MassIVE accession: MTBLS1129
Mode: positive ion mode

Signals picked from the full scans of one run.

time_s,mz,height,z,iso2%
20,190.913,7.1e4,-,-
20,242.926,7.0e4,-,-
20,394.878,6.9e4,1,-
20,546.827,4.4e4,-,-
20,426.824,3.5e4,3,-
20,562.802,3.4e4,1,-
20,614.816,3.2e4,-,-
20,219.083,3.1e4,-,-
20,630.790,3.0e4,-,-
20,290.850,2.8e4,-,-
20,530.854,2.7e4,-,-
20,446.891,2.6e4,-,-
20,342.863,2.4e4,-,-
20,378.903,2.4e4,-,-
20,510.789,2.4e4,-,-
20,698.777,2.2e4,-,-
20,598.842,2.1e4,-,-
20,387.009,2.1e4,-,-
20,682.804,2.0e4,-,-
20,766.765,2.0e4,-,-
20,750.793,1.7e4,-,-
20,235.059,1.2e5,-,-
20,251.032,9.2e4,1,-
21,201.935,8.1e4,-,-
21,239.921,3.8e4,-,-
21,296.069,1.9e5,-,-
21,364.907,3.1e4,1,-
21,175.120,7.1e5,1,-
21,203.054,9.3e4,-,-
21,137.071,4.4e4,-,-
21,332.959,3.7e4,-,-
21,169.986,3.3e4,-,-
21,348.933,3.0e4,1,-
21,156.077,2.6e4,-,-
21,158.092,2.6e4,-,-
21,206.056,2.5e4,-,-
21,185.959,2.5e4,-,-
21,479.959,2.2e4,-,-
21,110.071,1.9e4,-,-
22,104.108,7.2e5,1,-
22,184.074,4.6e5,1,1
22,258.113,3.0e5,-,-
22,130.050,1.7e5,1,-
22,291.133,2.0e4,-,-
22,495.933,2.0e4,1,28
22,162.115,4.1e5,-,-
22,381.082,5.8e4,1,8
22,148.060,5.7e4,1,-
22,283.020,5.3e4,-,-
22,489.117,4.2e4,1,-
22,298.995,3.0e4,-,-
22,126.022,2.7e4,-,-
22,163.115,2.4e4,1,-
22,511.100,2.2e4,1,-
22,84.044,1.9e4,-,-
22,98.985,1.2e5,-,-
22,365.107,7.5e4,1,-
22,118.088,5.8e5,1,-
22,527.164,1.6e5,1,3
22,543.138,1.1e5,1,8
22,129.065,1.8e4,-,-
23,203.153,1.6e5,-,-
23,287.246,1.3e5,1,-
23,146.119,1.0e5,-,-
23,427.099,8.5e4,1,8
23,132.194,4.6e4,-,-
23,90.055,3.3e4,-,-
23,465.054,3.2e4,-,-
23,133.080,3.0e4,-,-
23,449.081,2.7e4,-,-
23,116.071,8.8e4,1,-
23,689.216,4.8e4,1,5
23,705.190,3.2e4,1,11
23,247.044,5.2e4,1,-
23,230.097,4.7e4,1,-
23,134.119,3.4e4,1,-
24,160.134,1.3e5,1,-
24,188.128,2.7e4,1,-
24,186.108,2.5e4,-,-
24,348.072,1.8e4,-,-
24,327.070,1.7e4,-,-
24,158.028,2.6e4,-,-
24,176.038,1.8e4,-,-
25,204.126,1.6e6,1,1
25,177.958,7.5e4,1,-
25,204.380,2.9e4,-,-
28,195.969,1.9e4,-,-
31,214.920,8.8e5,-,-
31,84.960,8.4e5,-,-
31,298.045,9.0e4,-,-
31,316.055,3.4e4,-,-
31,273.957,2.8e4,-,-
32,186.112,2.1e4,-,-
33,327.066,1.8e4,1,-
33,113.034,1.8e4,-,-
33,174.992,1.1e5,1,-
33,169.035,4.9e4,-,-
33,237.027,2.4e4,-,-
33,170.012,1.9e4,-,-
33,110.009,1.8e4,-,-
34,188.023,3.9e4,1,-
34,113.964,2.3e4,1,-
34,346.997,2.0e4,-,-
34,204.123,1.2e6,1,-
34,204.380,2.0e4,-,-
34,123.056,4.9e5,1,-
35,133.031,8.2e4,-,-
35,150.057,3.9e4,1,-
35,265.023,2.3e4,1,-
36,137.047,3.0e6,1,-
36,119.035,5.8e4,-,-
36,137.317,4.9e4,-,-
36,110.034,2.5e4,-,-
36,357.036,2.3e4,1,-
36,193.003,2.2e4,-,-
36,159.027,2.0e5,1,-
36,220.999,1.6e5,1,2
36,237.989,2.0e4,-,-
36,205.021,1.9e4,1,16
41,153.041,2.8e5,1,-
41,348.069,4.6e4,1,2
41,236.992,2.5e4,-,-
45,248.149,7.8e4,1,-
45,141.958,1.9e4,-,-
45,202.180,6.8e4,1,-
50,261.057,5.0e4,1,-
50,152.056,2.4e4,-,-
50,329.028,5.8e4,1,2
51,267.059,1.3e5,1,-
51,113.034,2.4e4,-,-
51,95.048,1.9e4,1,-
52,136.076,1.7e5,-,-
52,165.054,1.2e5,1,-
52,182.081,1.1e5,1,-
52,123.044,6.8e4,1,-
52,119.048,5.4e4,1,-
52,147.044,5.0e4,1,-
52,266.033,3.0e4,-,-
55,189.007,2.8e4,1,-
57,248.149,1.7e5,1,-
59,176.037,2.2e4,-,-
61,132.101,4.8e4,1,-
61,86.096,2.1e4,1,-
61,214.920,8.9e5,-,-
61,84.960,8.6e5,-,-
61,344.879,1.5e5,-,-
61,238.886,9.7e4,-,-
61,88.953,2.3e4,-,-
64,236.070,1.7e4,-,-
75,268.103,2.5e4,1,2
76,236.073,2.1e4,-,-
80,236.070,2.2e4,-,-
88,152.056,3.1e4,1,-
89,137.047,2.3e5,1,-
89,307.045,8.2e4,1,6
89,559.150,4.2e4,1,3
89,291.070,2.5e5,1,1
91,84.960,8.4e5,-,-
91,214.919,8.2e5,1,-
91,344.879,1.5e5,1,-
91,298.045,8.9e4,-,-
91,238.886,8.9e4,-,-
91,97.992,7.0e4,-,-
91,316.054,3.4e4,-,-
91,362.889,2.7e4,-,-
91,88.954,2.6e4,-,-
91,141.000,1.7e4,-,-
92,214.090,6.6e4,-,-
94,236.073,2.3e4,-,-
100,236.070,2.3e4,-,-
103,128.019,2.9e4,-,-
103,273.955,2.9e4,-,-
103,160.987,1.7e4,-,-
104,143.998,1.9e5,1,-
105,203.034,2.3e4,-,-
106,275.073,2.4e4,-,-
106,134.117,2.0e4,1,-
107,275.077,2.5e4,-,-
107,137.046,2.4e4,-,-
114,120.082,2.1e6,1,-
114,166.086,3.7e5,1,1
114,103.055,2.8e5,1,-
114,250.038,5.5e4,1,-
114,95.049,3.5e4,1,-
114,118.065,3.0e4,-,-
114,369.112,2.8e4,1,-
114,149.060,2.3e4,1,-
114,120.336,2.1e4,-,-
116,320.097,1.5e5,1,1
116,367.149,4.3e4,1,-
116,336.071,2.2e4,1,7
118,240.102,3.5e4,1,-
118,250.093,1.8e4,-,-
118,488.235,2.9e4,1,-
119,265.080,2.2e4,-,-
121,364.875,3.6e4,3,-
121,214.920,8.7e5,1,-
121,84.960,8.0e5,-,-
121,474.838,1.9e5,-,-
121,344.879,1.6e5,-,-
121,88.953,2.1e4,-,-
127,217.104,1.0e5,1,-
127,220.117,5.5e4,1,-
127,258.064,2.0e4,-,-
127,230.141,9.8e4,1,-
128,384.116,9.5e4,1,2
132,267.173,7.1e5,1,1
132,408.885,5.0e4,3,-
132,289.153,2.3e4,1,-
133,315.147,2.5e5,1,4
133,232.157,3.1e5,1,1
134,417.244,4.0e4,1,3
134,365.213,3.4e4,2,-
135,302.195,2.9e4,1,-
136,296.136,1.9e4,-,-
138,261.130,4.9e4,1,-
138,298.097,3.5e4,1,5
140,148.113,3.7e4,1,-
140,243.184,2.1e4,2,-
140,188.071,9.4e5,1,1
140,146.060,1.2e5,1,-
140,118.066,6.0e4,1,-
140,205.097,3.7e4,1,-
140,485.359,3.7e4,1,4
140,170.060,2.5e4,-,-
140,289.049,2.0e4,1,-
140,159.091,1.8e4,-,-
141,622.328,1.7e4,-,-
142,734.300,3.0e4,1,9
142,386.629,2.4e4,2,-
143,577.260,2.7e4,1,-
146,305.158,2.7e4,1,-
146,533.865,1.8e4,-,-
147,667.080,1.8e4,1,-
147,155.155,1.7e4,1,-
151,214.920,9.7e5,1,-
151,84.960,8.6e5,-,-
151,186.925,1.8e5,-,-
151,344.879,1.7e5,-,-
151,298.045,5.9e4,-,-
151,362.889,3.1e4,-,-
151,316.055,2.1e4,-,-
152,510.584,6.2e4,3,-
153,349.184,2.4e4,1,-
156,246.170,3.2e4,1,-
156,710.220,1.7e4,-,-
157,709.936,2.2e4,-,-
157,710.079,2.2e4,-,-
157,316.212,2.1e5,1,2
157,652.804,9.4e4,2,-
157,207.148,2.2e4,1,-
161,543.616,2.4e4,3,-
162,758.970,1.9e4,-,-
165,432.280,1.7e4,-,-
166,599.389,4.3e4,1,-
166,343.128,1.7e4,1,-
171,235.181,1.8e5,1,1
172,565.604,2.7e4,3,-
172,469.750,2.0e4,-,-
172,469.501,1.8e4,2,-
173,393.200,2.3e4,2,-
173,393.452,1.9e4,-,-
173,520.803,2.8e4,2,-
176,572.814,2.3e4,2,-
176,471.259,2.4e4,-,-
176,471.010,2.1e4,2,-
177,599.840,2.4e4,-,-
179,459.480,1.7e4,-,-
181,214.919,9.2e5,1,-
181,84.960,8.4e5,-,-
181,186.924,1.8e5,-,-
181,344.879,1.6e5,-,-
181,298.044,4.4e4,-,-
181,362.890,3.0e4,-,-
182,255.945,2.3e4,-,-
185,258.215,1.0e5,2,-
185,515.419,6.1e4,1,4
185,556.989,2.3e4,3,-
187,726.343,3.5e4,2,-
187,726.337,3.6e4,2,-
187,243.206,2.6e4,1,-
188,470.761,2.4e4,2,-
189,273.166,1.8e4,1,-
189,239.088,2.7e4,-,-
190,182.191,2.8e5,1,1
190,204.105,2.0e4,1,-
193,430.242,4.6e4,1,-
196,339.046,6.5e4,1,8
196,450.040,4.1e4,1,9
196,215.049,3.6e4,-,-
196,472.020,1.8e4,1,10
196,622.348,2.3e4,2,-
198,299.108,2.3e4,1,-
201,705.310,1.8e4,-,-
202,942.394,1.8e4,2,-
206,805.388,1.7e4,-,-
209,329.186,6.6e4,1,-
209,311.175,2.5e4,1,-
211,214.920,9.2e5,1,-
211,84.960,7.6e5,-,-
211,344.879,1.6e5,-,-
211,298.045,4.1e4,-,-
213,218.212,1.0e5,1,-
216,695.881,3.8e4,2,-
217,233.080,1.5e5,1,-
226,326.085,2.7e4,1,30
235,266.154,2.6e4,1,-
241,214.919,9.0e5,1,-
241,84.960,7.7e5,-,-
241,186.924,1.7e5,-,-
241,298.045,3.8e4,-,-
246,427.266,6.3e4,1,3
254,201.047,1.0e5,1,28
254,165.070,3.8e4,-,-
254,166.076,1.9e4,-,-
256,246.244,1.5e5,1,1
256,435.167,1.3e5,1,47
256,187.127,5.1e4,1,4
257,479.141,2.4e4,1,107
264,261.110,1.8e5,1,1
264,246.151,1.8e4,1,-
271,214.920,9.2e5,1,-
271,84.960,7.7e5,-,-
271,186.925,1.8e5,-,-
271,298.044,3.6e4,-,-
279,158.154,8.2e4,1,-
283,225.198,3.3e4,1,-
284,292.153,4.9e4,1,-
294,274.276,4.1e5,1,1
294,299.183,3.3e4,1,-
295,142.976,2.8e4,-,-
295,130.967,2.3e4,-,-
296,230.249,3.8e4,1,-
298,125.987,1.9e5,1,-
298,290.270,4.6e4,1,2
301,214.920,9.0e5,1,-
301,84.960,7.3e5,-,-
301,186.924,1.8e5,-,-
301,344.879,1.6e5,-,-
301,298.045,3.5e4,-,-
301,88.953,1.9e4,-,-
301,167.012,2.1e4,-,-
305,200.239,6.3e4,1,-
306,288.291,1.8e4,1,-
306,215.158,2.0e4,1,-
306,491.228,1.9e4,1,51
307,165.071,5.2e5,-,-
307,201.047,5.1e5,1,26
307,166.078,2.0e5,-,-
307,391.397,6.5e4,1,16
307,163.054,4.3e4,-,-
307,391.550,1.9e4,1,-
308,391.194,1.4e6,1,28
308,191.154,3.1e4,1,-
308,242.285,1.6e5,1,-
314,409.256,2.8e4,1,-
314,230.249,2.2e4,1,-
321,387.323,8.2e4,1,2
325,437.193,2.0e4,1,4
327,346.199,4.2e4,1,2
327,429.368,3.9e4,1,-
327,459.245,5.2e5,1,2
327,475.221,1.4e5,1,6
327,476.220,2.4e4,1,8
327,459.465,2.3e4,-,-
330,413.337,1.2e5,1,3
330,457.231,1.8e4,1,-
331,214.919,7.9e5,1,-
331,84.960,6.7e5,-,-
331,344.879,1.4e5,1,-
331,279.096,4.9e4,1,-
331,362.890,2.4e4,-,-
331,167.012,2.2e4,-,-
331,302.305,4.0e4,1,2
335,288.200,2.2e4,1,5
337,354.284,1.0e5,1,2
337,359.239,7.6e4,1,2
338,337.105,6.6e5,1,1
338,321.130,2.7e4,1,3
342,228.270,2.1e4,-,-
345,282.281,9.6e4,1,-
345,289.143,4.6e4,1,2
345,284.295,2.4e4,1,-
346,393.261,7.5e4,1,3
347,416.337,1.7e4,1,5
348,494.322,3.1e4,1,4
350,502.292,3.0e4,1,-
350,255.193,1.9e4,-,-
350,372.309,8.7e4,1,-
351,299.220,1.0e5,1,2
352,343.245,2.3e4,1,-
352,81.521,2.2e4,-,-
353,279.233,2.1e4,1,-
354,391.244,1.9e4,1,-
355,415.353,1.7e4,1,-
358,526.291,2.5e4,1,9
360,398.326,7.1e4,1,4
360,502.292,7.1e4,1,6
361,214.920,8.4e5,1,-
361,84.960,7.0e5,-,-
